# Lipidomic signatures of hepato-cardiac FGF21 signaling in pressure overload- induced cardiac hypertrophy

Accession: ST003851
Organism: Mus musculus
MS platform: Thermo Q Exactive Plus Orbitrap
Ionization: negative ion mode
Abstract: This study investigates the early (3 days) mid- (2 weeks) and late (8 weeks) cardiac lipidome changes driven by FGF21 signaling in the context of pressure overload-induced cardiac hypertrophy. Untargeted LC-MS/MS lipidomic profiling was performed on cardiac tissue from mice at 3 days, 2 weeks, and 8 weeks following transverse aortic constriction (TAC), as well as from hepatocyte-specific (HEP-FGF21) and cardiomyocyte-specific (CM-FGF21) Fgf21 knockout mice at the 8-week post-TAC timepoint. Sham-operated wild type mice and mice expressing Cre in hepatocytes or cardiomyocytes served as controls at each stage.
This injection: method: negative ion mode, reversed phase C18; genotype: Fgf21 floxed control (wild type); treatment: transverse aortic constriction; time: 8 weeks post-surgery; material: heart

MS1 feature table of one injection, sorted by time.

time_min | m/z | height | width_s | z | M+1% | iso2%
6.43 | 747.5660 | 8.5e4 | 5 | - | - | -
6.43 | 243.8238 | 8.4e4 | 7 | - | - | -
6.43 | 336.8560 | 7.5e4 | 6 | - | - | -
6.43 | 539.0350 | 6.7e4 | 9 | - | - | -
6.43 | 171.0186 | 6.0e4 | 10 | - | - | -
6.44 | 174.8596 | 2.3e5 | 13 | - | - | -
6.44 | 820.4229 | 1.6e5 | 5 | - | - | -
6.44 | 869.5660 | 1.4e5 | 5 | - | - | -
6.44 | 188.9969 | 1.0e5 | 20 | - | - | -
6.44 | 233.0036 | 9.2e4 | 4 | - | - | -
6.44 | 298.1563 | 8.6e4 | 34 | - | - | -
6.44 | 435.0282 | 8.3e4 | 6 | - | - | -
6.44 | 204.9884 | 8.2e4 | 7 | - | - | -
6.44 | 181.8560 | 7.1e4 | 6 | - | - | -
6.44 | 559.0409 | 7.0e4 | 19 | - | - | -
6.45 | 818.5346 | 3.7e5 | 17 | 1 | 46 | -
6.45 | 758.5133 | 2.7e5 | 8 | - | - | -
6.45 | 860.5902 | 1.8e5 | 8 | - | - | -
6.45 | 920.5641 | 9.9e4 | 7 | - | - | -
6.45 | 206.8498 | 9.7e4 | 13 | - | - | -
6.45 | 279.1713 | 8.9e4 | 8 | - | - | -
6.45 | 211.8491 | 8.8e4 | 5 | - | - | -
6.45 | 1002.5062 | 8.4e4 | 5 | - | - | -
6.45 | 726.5083 | 8.2e4 | 7 | - | - | -
6.47 | 178.8575 | 2.7e5 | 7 | - | - | -
6.47 | 580.4949 | 1.9e5 | 6 | - | - | -
6.47 | 182.8603 | 1.5e5 | 11 | - | - | -
6.47 | 160.8848 | 1.1e5 | 13 | - | - | -
6.47 | 726.6451 | 7.4e4 | 6 | - | - | -
6.47 | 839.6184 | 7.3e4 | 7 | - | - | -
6.47 | 202.9926 | 7.1e4 | 7 | - | - | -
6.47 | 240.8247 | 6.9e4 | 5 | - | - | -
6.47 | 214.8456 | 6.8e4 | 5 | - | - | -
6.47 | 262.9948 | 6.4e4 | 42 | - | - | -
6.47 | 236.9951 | 6.2e4 | 6 | - | - | -
6.47 | 230.9880 | 6.1e4 | 7 | - | - | -
6.50 | 937.4532 | 3.4e5 | 8 | 1 | 53 | -
6.50 | 904.4438 | 2.5e5 | 9 | - | - | -
6.50 | 886.4548 | 1.6e5 | 9 | - | - | -
6.50 | 936.4546 | 1.5e5 | 9 | - | - | -
6.50 | 246.8233 | 1.3e5 | 9 | - | - | -
6.50 | 844.5952 | 1.2e5 | 11 | - | - | -
6.50 | 445.0318 | 1.0e5 | 13 | - | - | -
6.50 | 355.0202 | 9.9e4 | 9 | - | - | -
6.50 | 150.8881 | 7.5e4 | 9 | - | - | -
6.50 | 154.9911 | 7.3e4 | 5 | - | - | -
6.50 | 447.0276 | 6.6e4 | 6 | - | - | -
6.50 | 415.0215 | 6.6e4 | 7 | - | - | -
6.50 | 449.0060 | 6.1e4 | 16 | - | - | -
6.52 | 906.5504 | 1.5e5 | 6 | - | - | -
6.52 | 856.5111 | 1.1e5 | 7 | - | - | -
6.52 | 243.0771 | 8.4e4 | 7 | - | - | -
6.52 | 179.8558 | 8.2e4 | 7 | - | - | -
6.52 | 291.0069 | 8.0e4 | 10 | - | - | -
6.52 | 543.0459 | 6.5e4 | 6 | - | - | -
6.53 | 221.8780 | 8.3e4 | 7 | - | - | -
6.53 | 395.0352 | 6.7e4 | 8 | - | - | -
6.53 | 353.0243 | 6.2e4 | 8 | - | - | -
6.53 | 483.0455 | 6.2e4 | 8 | - | - | -
6.55 | 905.4473 | 1.8e5 | 9 | - | - | -
6.55 | 387.0269 | 8.4e4 | 8 | - | - | -
6.55 | 607.0227 | 7.1e4 | 8 | - | - | -
6.56 | 925.3993 | 4.0e5 | 6 | 1 | 52 | 40
6.56 | 792.5333 | 3.9e5 | 14 | 1 | 72 | -
6.56 | 923.3989 | 2.9e5 | 7 | 1 | 78 | -
6.56 | 919.4000 | 2.6e5 | 5 | 1 | 48 | -
6.56 | 437.0230 | 1.1e5 | 11 | - | - | -
6.56 | 832.5507 | 1.0e5 | 6 | - | - | -
6.56 | 907.5540 | 9.5e4 | 5 | - | - | -
6.56 | 381.0198 | 9.1e4 | 11 | - | - | -
6.56 | 299.0159 | 8.9e4 | 10 | - | - | -
6.56 | 845.4483 | 8.7e4 | 5 | - | - | -
6.56 | 259.0007 | 8.6e4 | 37 | - | - | -
6.56 | 745.5677 | 8.5e4 | 5 | - | - | -
6.57 | 170.9862 | 1.3e5 | 42 | - | - | -
6.57 | 200.9970 | 1.0e5 | 24 | - | - | -
6.58 | 774.5447 | 3.8e5 | 4 | 1 | 27 | -
6.58 | 864.5580 | 2.9e5 | 7 | - | - | -
6.58 | 279.2328 | 1.5e5 | 8 | - | - | -
6.58 | 349.0131 | 9.2e4 | 16 | - | - | -
6.58 | 321.0177 | 5.9e4 | 37 | - | - | -
6.59 | 879.5948 | 3.9e5 | 8 | - | - | -
6.59 | 922.3998 | 2.9e5 | 9 | - | - | -
6.59 | 820.5537 | 1.9e5 | 10 | - | - | -
6.59 | 619.0217 | 9.8e4 | 16 | - | - | -
6.59 | 333.0182 | 9.6e4 | 36 | - | - | -
6.59 | 284.9989 | 9.0e4 | 16 | - | - | -
6.59 | 547.0211 | 8.9e4 | 19 | - | - | -
6.59 | 479.0336 | 7.9e4 | 44 | - | - | -
6.59 | 268.9854 | 7.3e4 | 19 | - | - | -
6.59 | 551.0335 | 6.6e4 | 15 | - | - | -
6.59 | 481.0128 | 6.6e4 | 15 | - | - | -
6.59 | 367.0037 | 6.2e4 | 22 | - | - | -
6.61 | 255.2327 | 1.4e5 | 6 | - | - | -
6.62 | 870.5465 | 1.6e5 | 9 | - | - | -
6.62 | 317.0064 | 1.1e5 | 7 | - | - | -
6.62 | 214.9929 | 1.1e5 | 5 | - | - | -
6.62 | 557.0250 | 7.8e4 | 8 | - | - | -
6.62 | 745.5023 | 7.4e4 | 5 | - | - | -
6.63 | 819.5517 | 3.1e5 | 10 | - | - | -
6.63 | 204.9885 | 1.2e5 | 31 | - | - | -
6.63 | 233.1541 | 1.2e5 | 20 | - | - | -
6.63 | 469.0291 | 8.9e4 | 5 | - | - | -
6.64 | 916.5382 | 4.0e5 | 9 | 1 | 51 | -
6.64 | 868.5353 | 3.3e5 | 8 | 1 | 43 | -
6.64 | 174.9549 | 1.3e5 | 79 | - | - | -
6.64 | 243.0772 | 1.0e5 | 32 | - | - | -
6.64 | 766.5390 | 9.5e4 | 6 | - | - | -
6.64 | 160.9726 | 6.7e4 | 28 | - | - | -
6.64 | 425.0257 | 6.5e4 | 10 | - | - | -
6.64 | 174.0759 | 6.0e4 | 9 | - | - | -
6.65 | 159.8836 | 3.0e5 | 33 | 1 | 15 | -
6.65 | 164.8878 | 1.5e5 | 26 | - | - | -
6.65 | 950.4913 | 1.4e5 | 12 | - | - | -
6.65 | 234.9290 | 9.6e4 | 19 | - | - | -
6.65 | 871.5513 | 9.0e4 | 10 | - | - | -
6.65 | 561.0368 | 7.2e4 | 32 | - | - | -
6.65 | 363.0293 | 7.1e4 | 17 | - | - | -
6.65 | 202.9928 | 7.0e4 | 31 | - | - | -
6.67 | 202.9387 | 3.8e5 | 28 | - | - | -
6.67 | 161.8927 | 3.5e5 | 7 | - | - | -
6.67 | 951.4904 | 2.6e5 | 9 | 1 | 81 | 33
6.67 | 206.9415 | 2.0e5 | 19 | - | - | -
6.67 | 383.0155 | 1.2e5 | 12 | - | - | -
6.67 | 805.5235 | 1.1e5 | 9 | - | - | -
6.67 | 387.0273 | 1.0e5 | 7 | - | - | -
6.67 | 251.1399 | 6.1e4 | 7 | - | - | -
6.69 | 200.9391 | 1.8e5 | 28 | - | - | -
6.69 | 688.4926 | 1.6e5 | 7 | - | - | -
6.69 | 236.9298 | 1.4e5 | 15 | - | - | -
6.69 | 337.0295 | 9.8e4 | 8 | - | - | -
6.69 | 230.9878 | 8.8e4 | 4 | - | - | -
6.69 | 233.9302 | 8.1e4 | 8 | - | - | -
6.69 | 419.0329 | 7.3e4 | 13 | - | - | -
6.69 | 577.0317 | 7.2e4 | 27 | - | - | -
6.69 | 353.0246 | 6.9e4 | 8 | - | - | -
6.70 | 696.4979 | 1.2e5 | 10 | - | - | -
6.72 | 273.0167 | 7.3e4 | 31 | - | - | -
6.72 | 365.0245 | 6.8e4 | 22 | - | - | -
6.72 | 782.5346 | 6.3e4 | 10 | - | - | -
6.72 | 180.9884 | 6.0e4 | 7 | - | - | -
6.73 | 708.4978 | 1.7e5 | 8 | 1 | 46 | -
6.73 | 689.4958 | 5.9e4 | 4 | - | - | -
6.74 | 535.0215 | 6.1e4 | 21 | - | - | -
6.75 | 768.5545 | 1.6e5 | 3 | - | - | -
6.75 | 746.6141 | 1.3e5 | 14 | - | - | -
6.75 | 805.5035 | 8.6e4 | 5 | - | - | -
6.75 | 234.9995 | 6.4e4 | 6 | - | - | -
6.75 | 453.0185 | 6.3e4 | 11 | - | - | -
6.75 | 675.0467 | 6.1e4 | 27 | - | - | -
6.76 | 949.4728 | 2.0e5 | 11 | - | - | -
6.76 | 709.6468 | 1.0e5 | 16 | 1 | 60 | -
6.76 | 575.0528 | 8.3e4 | 15 | - | - | -
6.76 | 565.0485 | 7.5e4 | 21 | - | - | -
6.76 | 895.5536 | 7.3e4 | 9 | - | - | -
6.76 | 635.0540 | 6.5e4 | 16 | - | - | -
6.76 | 529.0308 | 6.5e4 | 27 | - | - | -
6.76 | 427.0410 | 6.0e4 | 8 | - | - | -
6.76 | 515.0515 | 5.8e4 | 19 | - | - | -
6.77 | 161.8928 | 2.8e5 | 25 | - | - | -
6.77 | 942.5538 | 1.4e5 | 10 | - | - | -
6.77 | 1013.5056 | 6.7e4 | 6 | - | - | -
6.77 | 1020.4267 | 6.5e4 | 9 | - | - | -
6.77 | 395.0151 | 6.5e4 | 28 | - | - | -
6.77 | 601.0304 | 6.4e4 | 11 | - | - | -
6.77 | 641.0445 | 5.8e4 | 17 | - | - | -
6.78 | 822.5667 | 1.0e5 | 7 | 1 | 64 | -
6.78 | 964.4656 | 9.3e4 | 8 | 1 | 58 | -
6.78 | 1024.4258 | 8.0e4 | 9 | 1 | 72 | 95
6.78 | 777.5490 | 6.9e4 | 17 | - | - | -
6.78 | 511.0399 | 6.8e4 | 28 | - | - | -
6.78 | 519.0267 | 6.7e4 | 28 | - | - | -
6.78 | 433.0118 | 6.5e4 | 63 | - | - | -
6.80 | 977.5064 | 1.7e5 | 10 | 1 | 52 | -
6.80 | 845.5667 | 1.7e5 | 10 | 1 | 64 | -
6.80 | 351.0088 | 1.1e5 | 6 | - | - | -
6.80 | 627.0289 | 6.3e4 | 22 | - | - | -
6.81 | 768.5562 | 2.3e5 | 8 | 1 | 62 | -
6.81 | 914.3892 | 1.7e5 | 6 | 1 | 93 | -
6.81 | 218.9879 | 1.1e5 | 37 | - | - | -
6.81 | 943.5567 | 1.1e5 | 7 | - | - | -
6.81 | 818.5499 | 1.0e5 | 6 | - | - | -
6.81 | 413.0255 | 8.6e4 | 19 | - | - | -
6.81 | 976.5071 | 8.4e4 | 10 | - | - | -
6.81 | 896.5640 | 7.5e4 | 14 | - | - | -
6.81 | 385.0310 | 6.8e4 | 8 | - | - | -
6.81 | 772.5290 | 6.4e4 | 13 | - | - | -
6.81 | 187.0964 | 6.2e4 | 9 | - | - | -
6.81 | 569.0243 | 5.9e4 | 21 | - | - | -
6.82 | 948.4705 | 3.0e5 | 8 | - | - | -
6.82 | 916.3893 | 2.7e5 | 5 | 1 | 45 | 36
6.82 | 913.3892 | 1.7e5 | 6 | - | - | -
6.82 | 910.3895 | 1.7e5 | 4 | 1 | 36 | 46
6.82 | 854.4285 | 1.2e5 | 6 | 1 | 58 | -
6.82 | 894.5506 | 1.2e5 | 13 | - | - | -
6.82 | 886.4390 | 1.1e5 | 6 | - | - | -
6.82 | 341.0041 | 1.0e5 | 42 | - | - | -
6.82 | 734.5139 | 8.3e4 | 12 | 1 | 54 | -
6.82 | 257.0049 | 7.5e4 | 26 | - | - | -
6.82 | 1478.0225 | 7.5e4 | 5 | 1 | 82 | -
6.82 | 353.0245 | 7.4e4 | 19 | - | - | -
6.82 | 265.0105 | 6.6e4 | 25 | - | - | -
6.82 | 597.0184 | 6.5e4 | 17 | - | - | -
6.82 | 591.0280 | 6.4e4 | 10 | - | - | -
6.82 | 451.0392 | 6.4e4 | 31 | - | - | -
6.82 | 950.4742 | 6.3e4 | 4 | - | - | -
6.82 | 559.0408 | 6.2e4 | 39 | - | - | -
6.82 | 433.0481 | 6.0e4 | 5 | - | - | -
6.82 | 403.0216 | 6.0e4 | 27 | - | - | -
6.83 | 887.4372 | 2.8e5 | 8 | - | - | -
6.83 | 178.8576 | 1.6e5 | 6 | - | - | -
6.83 | 323.0135 | 9.0e4 | 31 | - | - | -
6.83 | 543.0463 | 8.9e4 | 19 | - | - | -
6.83 | 501.0362 | 7.6e4 | 22 | - | - | -
6.83 | 245.0039 | 7.5e4 | 32 | - | - | -
6.83 | 152.9956 | 7.0e4 | 27 | - | - | -
6.83 | 806.4955 | 6.9e4 | 7 | - | - | -
6.83 | 1496.0689 | 6.9e4 | 6 | 1 | 68 | -
6.83 | 176.8579 | 6.6e4 | 10 | - | - | -
6.83 | 303.0072 | 6.1e4 | 11 | - | - | -
6.84 | 449.0064 | 6.6e4 | 15 | - | - | -
6.84 | 527.0345 | 6.2e4 | 29 | - | - | -
6.84 | 720.4983 | 5.8e4 | 10 | - | - | -
6.86 | 874.5613 | 8.9e4 | 14 | - | - | -
6.86 | 233.0038 | 7.9e4 | 34 | - | - | -
6.86 | 226.9941 | 6.8e4 | 31 | - | - | -
6.86 | 175.8876 | 6.6e4 | 31 | - | - | -
6.86 | 305.0230 | 6.6e4 | 29 | - | - | -
6.86 | 824.5455 | 6.4e4 | 15 | - | - | -
6.86 | 369.0363 | 6.2e4 | 17 | - | - | -
6.87 | 818.5336 | 1.4e5 | 12 | 1 | 42 | -
6.87 | 890.5923 | 1.4e5 | 9 | - | - | -
6.87 | 221.1289 | 1.1e5 | 29 | - | - | -
6.87 | 373.0109 | 1.1e5 | 38 | - | - | -
6.87 | 401.0060 | 9.5e4 | 24 | - | - | -
6.87 | 445.0117 | 6.9e4 | 5 | - | - | -
6.87 | 317.0068 | 6.2e4 | 7 | - | - | -
6.87 | 267.0062 | 6.0e4 | 43 | - | - | -
6.87 | 541.0506 | 5.8e4 | 9 | - | - | -
6.88 | 851.5643 | 2.2e5 | 33 | - | - | -
6.88 | 297.1464 | 8.0e4 | 9 | - | - | -
6.88 | 162.8871 | 7.9e4 | 28 | - | - | -
6.88 | 643.0403 | 7.4e4 | 27 | - | - | -
6.88 | 159.0551 | 6.9e4 | 29 | - | - | -
6.88 | 455.0142 | 6.1e4 | 28 | - | - | -
6.88 | 308.9978 | 5.8e4 | 15 | - | - | -
6.89 | 250.9946 | 8.6e4 | 31 | - | - | -
6.89 | 385.0118 | 5.9e4 | 20 | - | - | -
6.90 | 891.5961 | 8.1e4 | 8 | - | - | -
6.90 | 180.9887 | 6.7e4 | 29 | - | - | -
6.92 | 291.0073 | 9.1e4 | 28 | - | - | -
6.92 | 904.6077 | 6.7e4 | 6 | - | - | -
6.93 | 219.1132 | 9.1e4 | 29 | - | - | -
6.93 | 166.0861 | 8.9e4 | 16 | - | - | -
6.93 | 647.0525 | 6.7e4 | 15 | - | - | -
6.93 | 356.9993 | 6.6e4 | 29 | - | - | -
6.93 | 515.0148 | 5.9e4 | 17 | - | - | -
6.94 | 156.0653 | 6.1e4 | 18 | - | - | -
6.95 | 792.5564 | 3.0e5 | 8 | 1 | 59 | 14
6.95 | 186.8869 | 2.1e5 | 16 | - | - | -
6.95 | 763.6039 | 1.2e5 | 19 | - | - | -
6.95 | 405.0174 | 1.0e5 | 45 | - | - | -
6.95 | 766.5515 | 8.2e4 | 7 | - | - | -
6.95 | 154.9912 | 7.6e4 | 24 | - | - | -
6.95 | 611.0339 | 7.1e4 | 23 | - | - | -
6.95 | 880.4441 | 6.2e4 | 8 | - | - | -
6.97 | 158.8918 | 3.0e5 | 33 | - | - | -
6.97 | 844.5347 | 1.4e5 | 23 | - | - | -
6.97 | 844.5955 | 1.3e5 | 29 | - | - | -
6.97 | 912.4554 | 1.1e5 | 10 | - | - | -
6.97 | 431.0161 | 6.9e4 | 12 | - | - | -
6.97 | 892.5346 | 6.7e4 | 8 | - | - | -
6.97 | 985.5121 | 6.4e4 | 7 | 1 | 81 | -
6.97 | 567.0282 | 6.2e4 | 14 | - | - | -
6.97 | 794.5345 | 5.9e4 | 9 | - | - | -
6.99 | 913.4536 | 3.1e5 | 9 | 1 | 60 | 18
6.99 | 742.5405 | 1.5e5 | 9 | - | - | -
6.99 | 199.8501 | 1.2e5 | 11 | - | - | -
6.99 | 942.4051 | 1.1e5 | 13 | 1 | 60 | 59
6.99 | 832.5122 | 8.1e4 | 11 | - | - | -
6.99 | 339.0085 | 8.0e4 | 29 | - | - | -
6.99 | 192.9884 | 7.6e4 | 11 | - | - | -
6.99 | 579.0278 | 6.0e4 | 24 | - | - | -
7.00 | 840.5766 | 2.6e5 | 9 | 1 | 46 | 17
7.00 | 178.8576 | 1.7e5 | 7 | - | - | -
7.00 | 941.4058 | 1.1e5 | 9 | - | - | -
7.00 | 212.9972 | 7.6e4 | 17 | - | - | -
7.00 | 517.0307 | 6.0e4 | 17 | - | - | -
7.01 | 242.9055 | 2.3e5 | 11 | - | - | -
7.01 | 839.6192 | 1.6e5 | 19 | - | - | -
7.01 | 186.9977 | 1.2e5 | 29 | - | - | -
7.01 | 940.4050 | 9.3e4 | 9 | - | - | -
7.01 | 845.5381 | 7.6e4 | 17 | - | - | -
7.01 | 338.8578 | 7.4e4 | 13 | - | - | -
7.01 | 253.1193 | 7.0e4 | 28 | - | - | -
7.01 | 205.0085 | 6.0e4 | 10 | - | - | -
7.01 | 936.4064 | 6.0e4 | 11 | - | - | -
7.01 | 235.1448 | 5.9e4 | 19 | - | - | -
7.01 | 216.8531 | 5.8e4 | 7 | - | - | -
7.03 | 939.4057 | 8.3e4 | 15 | - | - | -
7.03 | 212.9101 | 6.9e4 | 19 | - | - | -
7.03 | 301.0117 | 6.6e4 | 13 | - | - | -
7.03 | 219.0043 | 6.6e4 | 25 | - | - | -
7.04 | 176.8582 | 1.3e5 | 8 | - | - | -
7.04 | 150.8882 | 8.5e4 | 20 | - | - | -
7.05 | 332.8555 | 5.9e4 | 8 | - | - | -
7.05 | 201.8790 | 5.9e4 | 12 | - | - | -
7.07 | 210.8478 | 1.3e5 | 16 | - | - | -
7.07 | 840.6219 | 7.1e4 | 26 | - | - | -
7.08 | 731.4878 | 3.5e5 | 7 | 1 | 34 | -
7.08 | 911.5664 | 1.6e5 | 9 | 1 | 64 | -
7.08 | 205.8769 | 6.7e4 | 15 | - | - | -
7.09 | 787.5976 | 1.7e5 | 11 | 1 | 55 | -
7.09 | 176.8580 | 1.5e5 | 9 | - | - | -
7.09 | 180.8548 | 1.1e5 | 9 | - | - | -
7.09 | 889.4533 | 8.2e4 | 6 | - | - | -
7.09 | 236.9951 | 8.1e4 | 29 | - | - | -
7.09 | 367.0038 | 7.9e4 | 6 | - | - | -
7.09 | 539.0344 | 6.4e4 | 5 | - | - | -
7.09 | 317.0067 | 6.3e4 | 13 | - | - | -
7.10 | 209.8489 | 1.6e5 | 16 | - | - | -
7.10 | 776.5433 | 1.6e5 | 9 | - | - | -
7.10 | 184.8575 | 7.7e4 | 32 | - | - | -
7.13 | 892.3886 | 2.3e5 | 7 | - | - | -
7.13 | 890.3890 | 1.6e5 | 8 | 1 | 83 | -
7.13 | 886.3898 | 1.3e5 | 8 | - | - | -
7.13 | 894.3912 | 1.2e5 | 4 | - | - | -
7.13 | 655.0605 | 6.7e4 | 11 | - | - | -
7.14 | 889.3890 | 1.4e5 | 9 | - | - | -
7.14 | 875.4639 | 1.3e5 | 7 | - | - | -
7.14 | 799.5490 | 1.3e5 | 10 | - | - | -
7.14 | 208.8482 | 9.6e4 | 17 | - | - | -
7.14 | 1430.0237 | 7.0e4 | 8 | 1 | 104 | -
7.16 | 878.4282 | 7.9e4 | 5 | - | - | -
7.16 | 549.0374 | 6.0e4 | 15 | - | - | -
7.17 | 815.5042 | 1.4e5 | 11 | - | - | -
7.17 | 906.5508 | 1.2e5 | 10 | - | - | -
7.17 | 327.2332 | 1.2e5 | 10 | - | - | -
7.17 | 760.5289 | 1.1e5 | 7 | - | - | -
7.17 | 309.1744 | 8.3e4 | 22 | - | - | -
7.17 | 413.0254 | 8.0e4 | 25 | - | - | -
7.17 | 363.0289 | 7.9e4 | 18 | - | - | -
7.17 | 353.2008 | 7.4e4 | 28 | - | - | -
7.17 | 368.9994 | 6.8e4 | 9 | - | - | -
7.17 | 230.9881 | 6.4e4 | 26 | - | - | -
7.17 | 657.0563 | 6.2e4 | 33 | - | - | -
7.17 | 768.5532 | 5.9e4 | 12 | - | - | -
7.19 | 193.9256 | 1.1e5 | 12 | - | - | -
7.19 | 745.8435 | 1.0e5 | 9 | - | - | -
7.19 | 568.4946 | 1.0e5 | 4 | - | - | -
7.19 | 701.5842 | 7.6e4 | 26 | - | - | -
7.20 | 293.1794 | 7.1e4 | 17 | - | - | -
7.20 | 331.0225 | 7.1e4 | 15 | - | - | -
7.20 | 655.0226 | 6.4e4 | 9 | - | - | -
7.20 | 557.0254 | 6.3e4 | 27 | - | - | -
7.21 | 814.5011 | 2.9e5 | 10 | - | - | -
7.21 | 894.4442 | 2.8e5 | 12 | - | - | -
7.21 | 896.4435 | 2.7e5 | 13 | 1 | 47 | -
7.21 | 463.0222 | 6.9e4 | 18 | - | - | -
7.23 | 894.5664 | 2.2e5 | 9 | 1 | 73 | -
7.23 | 176.8581 | 2.0e5 | 4 | - | - | -
7.23 | 726.6456 | 1.4e5 | 27 | - | - | -
7.23 | 181.8560 | 8.5e4 | 15 | - | - | -
7.23 | 159.0551 | 7.0e4 | 16 | - | - | -
7.23 | 641.0447 | 6.0e4 | 6 | - | - | -
7.24 | 924.4716 | 2.1e5 | 15 | 1 | 55 | -
7.24 | 225.1238 | 1.6e5 | 21 | - | - | -
7.26 | 311.1635 | 1.4e5 | 39 | - | - | -
7.26 | 1488.0432 | 1.3e5 | 9 | 1 | 113 | 47
7.26 | 600.5212 | 7.8e4 | 6 | - | - | -
7.26 | 810.5295 | 6.6e4 | 5 | - | - | -
7.26 | 481.0128 | 6.2e4 | 28 | - | - | -
7.26 | 207.0045 | 5.9e4 | 5 | - | - | -
7.27 | 212.8485 | 3.5e5 | 26 | - | - | -
7.27 | 781.5023 | 2.8e5 | 7 | 1 | 52 | -
7.27 | 839.5903 | 1.3e5 | 9 | - | - | -
7.27 | 954.4044 | 1.1e5 | 6 | 1 | 64 | -
7.27 | 577.0314 | 8.6e4 | 9 | - | - | -
7.27 | 154.9912 | 7.3e4 | 5 | - | - | -
7.27 | 513.0189 | 6.7e4 | 11 | - | - | -
7.27 | 835.5689 | 6.3e4 | 4 | - | - | -
7.29 | 925.4529 | 1.3e5 | 4 | - | - | -
7.29 | 474.2861 | 1.1e5 | 27 | - | - | -
7.29 | 327.1805 | 7.5e4 | 26 | - | - | -
7.31 | 204.9885 | 7.2e4 | 31 | - | - | -
7.31 | 367.0038 | 6.7e4 | 15 | - | - | -
7.31 | 481.3325 | 6.7e4 | 14 | - | - | -
7.31 | 1002.4261 | 6.2e4 | 8 | - | - | -
7.32 | 209.8490 | 1.8e5 | 15 | - | - | -
7.32 | 915.4053 | 9.5e4 | 5 | - | - | -
7.32 | 201.8790 | 7.9e4 | 25 | - | - | -
7.32 | 262.9950 | 7.7e4 | 26 | - | - | -
7.32 | 319.0021 | 6.7e4 | 7 | - | - | -
7.32 | 591.0472 | 6.6e4 | 11 | - | - | -
7.32 | 171.0187 | 6.5e4 | 13 | - | - | -
7.32 | 808.5510 | 6.1e4 | 4 | - | - | -
7.33 | 916.4047 | 1.0e5 | 7 | 1 | 93 | -
7.35 | 177.8588 | 3.7e5 | 20 | - | - | -
7.35 | 870.4599 | 1.5e5 | 8 | - | - | -
7.35 | 212.9972 | 7.5e4 | 18 | - | - | -
